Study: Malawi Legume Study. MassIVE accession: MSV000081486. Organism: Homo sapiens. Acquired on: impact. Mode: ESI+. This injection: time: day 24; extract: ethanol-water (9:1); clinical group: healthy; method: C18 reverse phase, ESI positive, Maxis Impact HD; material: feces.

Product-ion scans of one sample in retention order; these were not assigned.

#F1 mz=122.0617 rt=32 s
Mass      Height
===================
95.056    3
98.064    3
104.065   5
115.944   3
120.025   3
122.062   100

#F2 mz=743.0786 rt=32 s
Mass      Height
===================
122.065   17
421.856   8
449.420   6
486.449   6
506.868   6
576.422   7
599.079   8
601.276   7
607.252   6
644.011   100
663.218   10
665.616   7
689.390   7
697.412   7

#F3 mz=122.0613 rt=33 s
Mass      Height
===================
90.953    8
99.018    7
113.971   9
119.159   6
122.061   100

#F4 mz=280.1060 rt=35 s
Mass      Height
===================
84.052    11
102.054   6
104.061   21
130.055   22
133.034   30
150.061   100
152.060   12
168.066   11
172.959   5
189.012   5
197.046   8
216.072   12
244.069   6
262.082   14

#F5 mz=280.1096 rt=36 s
Mass      Height
===================
84.047    18
99.083    7
104.056   19
118.083   7
123.068   6
133.036   32
136.085   10
150.060   100
151.059   13
165.078   6
168.070   17
216.072   13
236.864   7
262.907   7

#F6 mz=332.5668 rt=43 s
Mass      Height
===================
97.030    11
123.060   100
136.065   46
137.071   10
149.063   17
165.115   10
197.145   9
214.144   11
225.124   14
279.049   10
279.920   9
280.963   13
282.032   10
313.190   9

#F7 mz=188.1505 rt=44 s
Mass      Height
===================
86.101    68
128.053   11
128.112   57
129.113   7
137.843   9
144.029   10
145.136   100
146.134   21
151.074   8
163.931   9
165.016   12
168.030   9
181.951   8
188.150   37

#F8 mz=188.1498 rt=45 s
Mass      Height
===================
86.102    48
124.052   10
128.112   53
129.111   9
131.124   13
141.967   7
145.137   100
146.131   7
167.007   6
169.089   8
175.045   7
175.120   6
181.954   10
188.147   17

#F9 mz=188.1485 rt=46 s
Mass      Height
===================
84.084    5
86.101    49
128.109   54
129.114   16
134.934   6
145.135   100
146.138   10
156.087   8
163.940   16
169.139   6
176.979   6
181.957   15
182.960   7
188.145   7

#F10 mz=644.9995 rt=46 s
Mass      Height
===================
154.942   68
172.066   82
204.090   76
244.916   59
285.051   94
323.964   100
331.212   65
422.872   79
425.133   59
453.375   76
501.467   59
529.325   68
543.196   65
581.974   79

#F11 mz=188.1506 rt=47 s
Mass      Height
===================
86.100    35
128.109   52
129.115   8
140.076   5
145.137   100
146.117   4
146.139   5
146.963   8
166.975   4
171.044   5
172.064   4
176.076   5
177.067   5
188.148   20

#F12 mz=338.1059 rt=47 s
Mass      Height
===================
129.108   77
150.061   45
150.974   70
152.085   66
170.993   48
180.025   100
200.011   77
208.070   55
211.072   52
267.160   52
293.862   61
294.897   48
299.111   64
326.909   52

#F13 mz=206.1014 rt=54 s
Mass      Height
===================
115.017   5
117.076   5
118.069   22
132.086   7
139.021   4
144.053   3
144.084   21
146.065   23
147.070   6
159.082   8
160.104   4
180.035   4
188.073   100
189.075   11

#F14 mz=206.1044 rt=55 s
Mass      Height
===================
115.060   4
117.055   4
118.068   15
132.083   8
143.076   7
144.085   4
146.066   34
147.069   4
160.097   5
185.002   3
188.072   100
189.077   6
202.979   3
206.102   3

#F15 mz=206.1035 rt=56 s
Mass      Height
===================
82.965    3
118.070   9
132.082   7
142.070   5
143.074   9
144.047   3
144.083   19
145.090   4
146.063   35
159.093   8
170.064   13
187.937   3
188.073   100
189.075   13

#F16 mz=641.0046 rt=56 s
Mass      Height
===================
269.073   79
279.148   69
395.391   67
415.494   79
431.504   85
432.414   67
469.177   72
481.032   82
503.044   74
509.959   77
518.835   92
580.913   85
582.011   77
602.011   100

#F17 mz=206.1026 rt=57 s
Mass      Height
===================
117.075   6
118.071   13
130.069   3
132.085   7
142.066   7
143.076   6
144.085   12
146.064   38
159.096   4
170.044   3
170.065   4
181.952   3
188.072   100
189.076   9

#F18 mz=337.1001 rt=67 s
Mass      Height
===================
105.038   5
130.063   6
197.032   5
239.036   11
246.039   6
253.015   8
272.982   7
273.257   5
279.198   5
306.897   5
319.126   5
331.147   5
331.234   5
337.103   100

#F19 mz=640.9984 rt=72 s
Mass      Height
===================
244.920   40
258.112   38
366.308   45
408.360   42
463.011   45
517.020   47
517.923   66
534.970   64
536.403   40
544.193   38
573.981   38
602.028   100
603.902   45
638.236   57

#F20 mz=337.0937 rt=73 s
Mass      Height
===================
189.072   68
196.050   57
197.127   52
205.941   75
239.093   66
265.894   57
284.118   61
285.116   68
299.065   45
313.027   55
314.015   64
330.942   100
331.219   82
335.223   84

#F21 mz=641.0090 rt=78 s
Mass      Height
===================
181.033   85
227.984   77
266.934   64
315.758   72
318.853   90
384.035   67
419.777   69
459.017   69
459.982   67
506.467   100
562.002   79
599.150   72
604.209   69
622.040   87

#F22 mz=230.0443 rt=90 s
Mass      Height
===================
164.904   5
175.029   5
175.122   10
189.973   8
201.952   5
207.017   6
218.023   5
230.043   100

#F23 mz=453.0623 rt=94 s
Mass      Height
===================
162.056   15
192.038   13
208.063   21
210.047   17
238.038   12
263.169   10
264.023   19
282.030   100
283.043   11
299.236   9
300.042   22
359.035   12
417.041   10
453.066   23

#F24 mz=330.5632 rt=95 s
Mass      Height
===================
162.059   61
184.011   8
192.071   11
208.061   13
209.213   8
238.038   9
254.030   9
264.024   26
266.216   8
267.015   16
279.042   9
281.979   9
282.030   100
328.022   9

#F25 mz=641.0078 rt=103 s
Mass      Height
===================
303.979   32
305.085   31
334.904   28
410.950   40
414.890   29
446.544   36
470.757   27
485.036   28
508.505   31
582.815   28
602.021   47
604.181   31
611.994   28
641.001   100

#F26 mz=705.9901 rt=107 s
Mass      Height
===================
338.403   8
435.939   8
468.973   10
471.717   7
489.201   7
508.685   8
510.317   11
540.434   8
566.663   7
569.744   7
602.005   9
644.010   100
645.022   15
693.946   9

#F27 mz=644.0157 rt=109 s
Mass      Height
===================
216.126   7
248.877   7
253.009   7
265.960   6
371.013   6
413.921   8
473.061   6
510.455   7
551.066   8
557.155   8
589.241   7
602.029   6
641.999   8
644.015   100

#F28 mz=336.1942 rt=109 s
Mass      Height
===================
84.049    54
120.087   83
143.123   48
168.101   48
182.131   59
224.915   44
226.977   65
235.069   63
242.952   56
246.123   50
247.148   100
283.127   56
292.917   56
312.922   52

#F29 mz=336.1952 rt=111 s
Mass      Height
===================
117.093   29
120.083   100
130.070   28
135.015   23
146.065   44
160.991   31
182.085   40
219.153   44
247.141   28
268.115   46
287.898   25
300.035   26
319.672   35
331.215   44

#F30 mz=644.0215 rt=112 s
Mass      Height
===================
377.443   3
387.421   4
409.873   3
436.969   3
509.514   3
518.250   4
528.073   3
541.977   3
586.457   3
622.036   3
641.003   12
641.492   4
641.987   5
644.013   100

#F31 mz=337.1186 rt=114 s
Mass      Height
===================
86.101    19
120.063   15
120.083   100
141.070   16
184.036   14
189.124   14
219.157   27
247.146   75
254.080   19
258.111   15
327.662   18
330.913   18
331.216   44
333.917   18

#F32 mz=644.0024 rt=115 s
Mass      Height
===================
140.074   4
233.119   5
264.041   7
282.036   5
339.235   6
417.865   4
425.844   4
446.496   5
494.113   4
602.024   7
641.001   9
641.174   5
641.508   10
644.010   100

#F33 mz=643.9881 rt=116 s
Mass      Height
===================
125.022   29
207.952   25
274.938   25
335.377   29
358.848   36
416.965   27
441.072   26
489.554   26
556.862   27
563.395   27
567.950   27
602.017   100
603.342   29
641.000   48

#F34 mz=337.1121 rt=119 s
Mass      Height
===================
119.051   51
120.085   53
177.047   53
197.099   55
206.121   47
213.122   40
261.100   45
296.875   40
313.216   77
319.206   100
320.889   43
328.157   98
334.147   64
335.161   77

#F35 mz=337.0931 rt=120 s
Mass      Height
===================
141.990   47
152.990   39
181.065   52
183.077   64
196.999   41
247.039   39
258.093   39
275.146   41
291.999   47
295.015   44
301.082   47
312.325   47
331.218   61
335.231   100

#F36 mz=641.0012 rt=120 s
Mass      Height
===================
105.035   63
183.964   58
261.102   67
292.899   60
330.201   100
346.073   67
351.959   56
412.944   72
568.149   70
578.806   58
583.438   74
602.017   74
622.022   63
641.001   72

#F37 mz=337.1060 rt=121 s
Mass      Height
===================
86.102    11
138.994   6
178.939   5
199.972   5
205.074   6
206.123   4
218.034   4
242.925   4
247.298   4
264.946   6
277.218   5
326.904   6
329.074   4
337.109   100

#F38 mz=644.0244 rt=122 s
Mass      Height
===================
241.024   7
349.083   8
393.974   7
430.196   8
443.752   6
469.152   7
532.676   7
565.679   8
566.132   9
602.022   11
608.949   12
621.316   7
637.984   9
644.021   100

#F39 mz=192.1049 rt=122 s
Mass      Height
===================
81.080    10
116.956   6
119.005   9
119.094   7
135.050   11
146.016   6
149.085   11
149.944   7
167.935   5
168.948   7
182.036   10
192.104   100

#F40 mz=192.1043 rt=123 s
Mass      Height
===================
91.053    7
127.041   12
135.038   6
139.989   10
148.097   5
149.038   7
149.092   7
150.093   5
167.994   18
168.109   8
169.055   11
175.063   12
181.070   8
192.105   100

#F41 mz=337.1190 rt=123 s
Mass      Height
===================
112.084   47
181.100   47
214.075   53
226.966   64
232.942   53
233.152   62
249.226   62
275.062   45
281.120   49
282.934   66
302.115   100
317.936   45
331.218   70
333.059   62

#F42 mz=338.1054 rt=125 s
Mass      Height
===================
99.044    26
129.109   18
183.077   20
210.903   18
214.923   19
249.090   24
279.065   17
283.121   20
313.144   22
313.200   21
320.166   19
323.106   24
331.216   20
338.106   100

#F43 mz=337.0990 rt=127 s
Mass      Height
===================
130.054   67
155.999   57
159.119   90
243.018   100
261.989   62
272.155   83
275.090   76
290.999   60
295.197   81
301.231   76
302.156   67
317.220   60
318.201   60
325.037   67

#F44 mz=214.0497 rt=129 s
Mass      Height
===================
84.964    6
97.070    12
125.992   25
143.999   6
157.021   6
159.029   6
162.003   13
164.025   5
190.956   5
199.194   9
214.050   100

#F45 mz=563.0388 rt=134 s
Mass      Height
===================
138.058   5
142.073   6
156.013   5
197.022   7
235.098   6
253.118   6
271.031   17
284.056   8
293.015   100
294.021   16
295.012   8
311.029   13
337.219   5
378.981   5

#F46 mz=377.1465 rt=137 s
Mass      Height
===================
75.049    8
169.074   8
183.080   8
185.015   9
198.065   15
199.096   9
200.090   11
201.071   10
216.083   16
239.005   10
243.090   47
323.198   9
332.212   8
377.151   100

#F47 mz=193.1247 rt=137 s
Mass      Height
===================
91.058    5
120.087   20
131.091   16
133.106   100
134.111   6
135.047   16
137.069   10
146.069   10
149.113   7
162.015   8
175.111   5
183.079   5
185.012   5
193.128   41

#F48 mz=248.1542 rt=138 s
Mass      Height
===================
112.116   16
119.058   11
129.144   19
155.124   28
178.079   16
179.086   8
205.926   7
225.095   79
226.065   13
226.091   20
229.202   58
231.223   10
240.147   7
248.155   100

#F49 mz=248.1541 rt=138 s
Mass      Height
===================
113.075   9
147.048   8
155.121   68
158.995   11
210.063   13
220.023   8
225.092   78
225.145   8
226.064   12
226.098   21
227.157   14
229.205   29
230.204   12
248.153   100

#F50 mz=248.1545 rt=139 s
Mass      Height
===================
91.059    10
112.116   15
113.076   9
115.111   8
155.122   45
156.128   7
182.068   7
210.068   14
225.093   84
226.096   13
227.095   7
229.204   38
239.109   11
248.154   100

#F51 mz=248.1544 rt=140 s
Mass      Height
===================
84.086    5
112.117   5
119.052   7
120.061   3
129.145   6
155.122   18
203.223   3
210.065   3
212.180   3
225.093   79
226.097   16
227.151   7
229.204   47
248.154   100

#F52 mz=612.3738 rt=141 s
Mass      Height
===================
112.115   9
118.090   100
234.172   12
280.141   9
360.809   10
376.900   11
429.042   9
489.116   10
495.320   21
514.913   9
527.031   10
531.926   9
540.127   12
543.989   9

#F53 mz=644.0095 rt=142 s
Mass      Height
===================
108.068   10
130.087   8
167.993   8
313.073   11
340.132   8
388.139   8
407.165   9
422.234   11
461.939   12
480.080   9
492.997   10
533.429   8
602.022   9
644.009   100

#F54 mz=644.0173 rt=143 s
Mass      Height
===================
146.035   10
174.035   10
348.023   8
425.116   8
432.679   13
455.993   8
467.069   9
478.123   9
493.162   8
530.325   8
602.018   16
640.820   11
641.015   9
644.010   100

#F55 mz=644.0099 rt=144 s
Mass      Height
===================
144.034   8
175.130   10
190.808   10
332.210   8
351.246   9
421.182   8
430.288   9
464.887   8
492.103   8
504.219   11
527.157   8
582.773   11
641.526   10
644.010   100

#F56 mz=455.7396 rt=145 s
Mass      Height
===================
140.072   22
206.121   100
207.125   27
222.075   19
222.114   53
229.161   31
276.203   20
284.001   18
289.057   18
362.694   27
439.192   22
441.233   20
453.240   17
454.227   21

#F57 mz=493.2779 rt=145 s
Mass      Height
===================
155.119   16
223.082   8
225.095   17
232.051   9
237.096   8
251.071   19
266.129   8
329.721   7
390.028   7
452.265   8
453.285   7
466.275   13
476.252   10
493.280   100

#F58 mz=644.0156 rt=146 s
Mass      Height
===================
149.066   9
218.031   7
268.929   6
271.048   7
460.264   10
511.066   7
531.001   6
535.558   6
564.718   8
571.106   7
619.576   9
640.993   15
642.047   7
644.012   100

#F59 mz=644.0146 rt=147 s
Mass      Height
===================
176.017   7
259.053   7
262.090   7
269.986   7
295.292   7
301.117   9
313.207   8
345.409   9
508.184   8
536.509   10
580.541   8
641.006   8
642.489   8
644.008   100

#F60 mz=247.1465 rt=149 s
Mass      Height
===================
84.087    23
119.051   14
120.063   24
129.143   41
146.035   12
155.120   38
175.069   18
203.098   32
210.106   25
225.087   16
229.202   50
230.207   16
239.114   13
247.147   100

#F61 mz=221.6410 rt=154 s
Mass      Height
===================
78.052    3
84.966    4
87.098    3
100.081   8
107.053   100
108.058   8
139.104   2
148.047   3
149.063   6
150.064   3
198.014   3
206.118   24
207.122   6
213.135   3

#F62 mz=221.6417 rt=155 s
Mass      Height
===================
91.059    3
98.101    3
107.025   4
107.054   100
108.054   4
139.102   3
149.063   4
156.127   2
159.976   2
160.050   3
169.047   2
206.119   27
207.122   9
210.052   4

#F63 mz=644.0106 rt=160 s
Mass      Height
===================
217.062   47
335.089   81
354.127   48
363.780   44
368.094   45
401.737   42
453.174   55
474.545   50
495.216   42
516.122   42
576.064   50
640.937   45
640.990   91
641.504   100

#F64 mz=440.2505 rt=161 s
Mass      Height
===================
119.054   5
147.047   43
148.051   10
204.103   7
206.119   55
207.126   10
221.130   5
277.194   17
292.199   5
293.201   7
294.218   41
295.217   9
438.237   9
440.254   100

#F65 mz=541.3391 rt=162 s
Mass      Height
===================
100.078   14
171.156   8
206.120   15
207.122   7
279.137   9
282.863   8
395.830   8
413.093   7
422.174   7
474.214   7
515.249   8
536.972   8
538.176   12
541.345   100

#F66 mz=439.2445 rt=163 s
Mass      Height
===================
147.047   100
155.122   8
201.058   11
204.104   47
206.124   7
275.175   30
277.189   8
292.201   60
293.208   21
294.218   13
323.090   8
342.052   8
421.216   8
422.166   10

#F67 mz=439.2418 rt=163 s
Mass      Height
===================
119.055   18
147.047   100
148.050   13
201.062   14
204.102   38
205.109   16
221.129   10
256.063   20
275.180   24
292.205   31
293.207   11
294.224   12
323.095   12
422.154   12

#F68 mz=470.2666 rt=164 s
Mass      Height
===================
145.031   23
147.048   23
147.188   10
177.057   47
204.110   11
206.118   21
236.128   12
277.199   13
292.171   11
294.221   31
324.231   12
353.977   12
468.253   9
470.260   100

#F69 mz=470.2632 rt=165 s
Mass      Height
===================
145.032   21
147.050   17
149.064   20
177.058   64
178.061   21
206.120   29
236.124   12
243.134   29
277.201   12
292.209   13
294.218   30
339.162   36
468.256   23
470.270   100

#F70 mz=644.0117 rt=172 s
Mass      Height
===================
129.076   9
222.145   10
339.257   10
430.179   9
451.490   15
505.332   9
517.813   9
536.535   10
564.501   9
601.147   9
602.035   10
603.026   8
622.023   14
644.012   100

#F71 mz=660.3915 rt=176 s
Mass      Height
===================
130.088   18
171.113   9
175.111   18
298.178   12
345.218   11
394.219   8
412.221   10
477.919   9
529.297   20
530.293   9
597.124   10
622.034   9
641.004   19
660.391   100

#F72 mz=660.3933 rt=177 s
Mass      Height
===================
86.105    6
185.097   6
186.126   6
187.147   11
214.119   15
228.147   8
298.179   6
327.204   9
428.251   7
434.999   6
486.957   6
530.314   7
567.560   6
660.389   100

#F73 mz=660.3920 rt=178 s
Mass      Height
===================
215.133   10
228.137   13
283.981   8
298.175   18
299.212   10
412.217   10
511.317   8
529.297   14
530.282   9
530.308   15
535.646   8
546.486   9
622.030   9
660.391   100

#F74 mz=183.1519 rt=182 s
Mass      Height
===================
113.968   7
115.983   14
117.002   10
125.968   7
133.955   7
136.953   7
141.961   7
150.106   10
154.104   7
156.141   100
157.148   12
159.974   26
161.103   7
183.151   71

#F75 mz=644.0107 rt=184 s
Mass      Height
===================
307.148   9
331.946   9
351.955   13
430.088   11
456.039   11
491.023   10
535.267   10
550.349   11
603.327   10
608.071   10
635.727   10
638.436   14
640.993   31
644.009   100

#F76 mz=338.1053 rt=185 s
Mass      Height
===================
119.051   22
136.077   26
137.064   14
147.123   15
182.081   23
185.111   14
189.040   18
205.983   18
281.084   25
281.131   16
294.901   19
305.055   18
330.910   16
338.108   100

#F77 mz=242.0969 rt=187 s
Mass      Height
===================
137.045   8
137.062   15
138.067   12
179.007   6
185.043   10
188.050   10
197.015   6
207.960   8
213.026   8
219.022   6
221.095   7
222.011   8
233.092   8
242.097   100

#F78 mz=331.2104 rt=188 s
Mass      Height
===================
149.062   15
165.110   7
173.065   5
179.073   5
185.854   9
196.094   6
200.145   6
213.120   6
230.070   8
242.177   8
264.007   10
281.049   9
329.191   9
331.209   100

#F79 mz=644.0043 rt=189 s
Mass      Height
===================
403.993   8
419.119   9
423.201   9
445.181   10
446.028   10
454.018   9
464.217   8
483.102   8
570.706   9
572.596   10
574.549   10
641.368   8
642.395   10
644.007   100

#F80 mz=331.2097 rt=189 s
Mass      Height
===================
98.066    7
131.066   9
176.061   7
182.990   8
241.975   6
250.131   7
278.261   7
280.059   7
289.048   7
306.160   7
320.776   7
322.701   10
329.194   23
331.214   100

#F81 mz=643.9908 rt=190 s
Mass      Height
===================
161.059   56
190.229   68
192.210   64
309.955   68
378.759   60
388.899   70
512.565   64
532.182   60
539.895   62
552.840   74
575.632   58
601.942   58
641.011   100
641.505   92

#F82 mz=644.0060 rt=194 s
Mass      Height
===================
141.068   11
230.151   11
236.839   11
268.173   10
311.102   12
417.033   14
457.539   14
488.930   10
512.117   10
529.140   9
595.106   9
602.037   10
641.815   10
644.015   100

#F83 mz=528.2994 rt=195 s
Mass      Height
===================
114.100   12
227.116   12
296.912   9
333.931   9
353.183   19
412.324   33
425.508   12
463.231   12
476.704   10
477.560   10
501.992   10
510.284   56
511.281   12
528.306   100

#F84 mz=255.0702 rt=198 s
Mass      Height
===================
119.048   2
122.834   2
152.062   2
154.078   2
171.081   2
178.961   3
181.068   5
182.041   2
185.095   3
199.078   12
227.077   8
235.126   3
237.061   4
255.067   100

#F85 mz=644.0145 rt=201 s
Mass      Height
===================
293.081   10
321.701   10
349.862   10
360.159   9
368.060   10
393.892   10
466.086   15
522.771   14
540.000   12
574.483   10
602.017   12
640.972   10
640.996   11
644.009   100

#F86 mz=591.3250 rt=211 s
Mass      Height
===================
136.078   8
141.018   9
219.919   8
264.058   9
294.968   8
343.166   100
344.164   10
420.135   10
466.219   13
467.245   12
482.209   10
530.710   9
531.732   12
589.306   10

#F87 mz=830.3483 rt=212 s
Mass      Height
===================
180.103   100
181.106   11
187.095   12
227.146   9
303.165   14
303.192   11
304.186   15
403.092   13
416.091   9
528.176   47
545.592   9
598.342   9
754.178   10
830.344   18

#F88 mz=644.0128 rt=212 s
Mass      Height
===================
211.160   6
219.047   6
241.129   6
264.031   6
269.938   6
301.150   9
311.104   8
500.837   6
502.774   6
505.269   7
556.772   7
587.240   6
640.994   11
644.011   100

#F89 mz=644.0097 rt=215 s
Mass      Height
===================
86.101    11
115.045   11
122.029   11
135.128   13
179.142   10
253.030   11
364.899   11
464.865   12
471.914   11
506.004   13
623.006   13
629.862   15
642.302   12
644.008   100

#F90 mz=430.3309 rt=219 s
Mass      Height
===================
120.072   9
291.115   11
292.941   10
330.167   10
347.985   10
387.663   10
392.897   10
395.702   10
403.173   10
406.716   10
408.724   10
416.475   10
422.197   13
430.327   100

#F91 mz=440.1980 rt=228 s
Mass      Height
===================
145.031   38
177.057   100
189.089   10
201.146   12
205.028   11
243.052   8
245.991   8
301.218   9
319.039   11
323.094   18
357.751   10
359.001   10
370.978   10
378.101   8
